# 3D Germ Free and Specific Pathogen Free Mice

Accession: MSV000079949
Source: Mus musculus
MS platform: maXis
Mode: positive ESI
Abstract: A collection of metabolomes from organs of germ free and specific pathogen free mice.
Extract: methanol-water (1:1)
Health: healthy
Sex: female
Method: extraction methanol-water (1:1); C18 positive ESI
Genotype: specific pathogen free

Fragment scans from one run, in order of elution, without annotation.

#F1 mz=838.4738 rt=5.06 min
m/z (Th)	I(rel)
187.114	14
228.181	15
240.125	14
302.929	16
375.196	14
411.287	20
419.214	16
429.182	14
431.274	100
432.276	45
432.347	17
433.290	28
449.280	15
450.269	17
470.191	15
472.284	16
564.328	15
838.479	14

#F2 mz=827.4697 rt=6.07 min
m/z (Th)	I(rel)
129.060	3
129.107	4
158.968	4
166.086	4
193.113	3
357.273	4
367.898	4
376.214	4
405.831	4
406.240	4
417.275	4
437.194	100
438.195	32
439.203	11
563.177	4
567.076	4
631.277	4
796.854	4

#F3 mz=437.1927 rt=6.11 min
m/z (Th)	I(rel)
84.047	7
95.090	8
109.107	9
119.092	13
157.109	9
228.860	7
228.978	9
249.913	7
261.129	8
268.270	8
288.322	9
290.730	8
300.157	7
337.874	8
348.182	8
359.828	7
362.730	11
437.193	100

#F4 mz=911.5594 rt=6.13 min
m/z (Th)	I(rel)
119.094	7
120.085	10
129.071	9
144.067	8
218.142	7
221.153	8
254.221	7
346.123	9
411.262	9
413.254	7
436.673	8
437.192	100
438.197	37
440.198	9
441.734	7
494.338	7
646.292	8
877.460	7

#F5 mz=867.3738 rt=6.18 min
m/z (Th)	I(rel)
116.074	13
169.133	26
191.124	15
207.063	14
260.911	14
314.207	15
332.104	15
375.982	19
409.173	14
424.210	13
437.195	20
453.166	100
453.221	14
454.173	37
455.169	35
515.302	13
663.737	14
702.312	13

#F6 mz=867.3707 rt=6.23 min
m/z (Th)	I(rel)
130.074	5
173.132	5
187.141	5
227.186	5
311.149	5
362.235	5
369.226	5
392.283	5
394.159	6
411.300	5
437.191	13
438.190	6
452.031	6
453.166	100
454.172	37
455.170	32
464.117	5
521.086	5

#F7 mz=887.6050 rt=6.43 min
m/z (Th)	I(rel)
104.114	7
195.008	5
199.154	5
256.815	5
357.279	15
376.291	5
413.267	11
415.283	9
474.337	7
493.255	8
494.324	34
495.144	7
495.310	100
496.313	36
496.398	5
497.315	13
497.355	8
500.257	8

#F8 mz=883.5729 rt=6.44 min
m/z (Th)	I(rel)
184.072	19
339.267	22
357.279	82
358.281	14
359.286	11
375.285	17
411.324	14
413.263	13
415.281	21
473.326	19
487.287	24
488.282	17
491.276	36
494.324	48
495.307	100
496.313	25
851.547	11
880.467	11

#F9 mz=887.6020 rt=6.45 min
m/z (Th)	I(rel)
199.174	14
215.792	16
253.101	14
358.283	22
413.160	15
413.267	62
414.270	18
415.279	22
491.270	16
494.326	55
494.390	16
495.308	100
496.306	45
497.252	15
497.331	24
514.329	14
597.800	15
790.381	14

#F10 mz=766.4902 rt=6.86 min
m/z (Th)	I(rel)
104.111	31
161.815	14
175.144	12
197.153	13
219.952	13
388.117	13
421.342	16
437.230	14
450.198	12
457.188	12
459.405	12
515.303	14
518.320	100
519.323	41
530.283	12
762.973	12
763.371	12
763.981	25

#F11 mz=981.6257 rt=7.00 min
m/z (Th)	I(rel)
82.118	11
112.054	9
159.111	11
360.304	9
498.368	10
502.333	9
503.322	8
522.356	22
544.338	100
545.341	33
546.291	9
560.308	14
583.222	11
618.254	9
769.364	8
790.180	8
860.375	9
906.533	9

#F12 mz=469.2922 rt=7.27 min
m/z (Th)	I(rel)
57.974	11
79.023	16
95.094	12
98.990	36
109.105	17
119.090	11
121.106	12
155.014	100
160.093	11
173.028	24
177.133	11
189.164	19
201.165	11
227.135	10
229.056	12
230.210	11
241.109	16
327.268	11
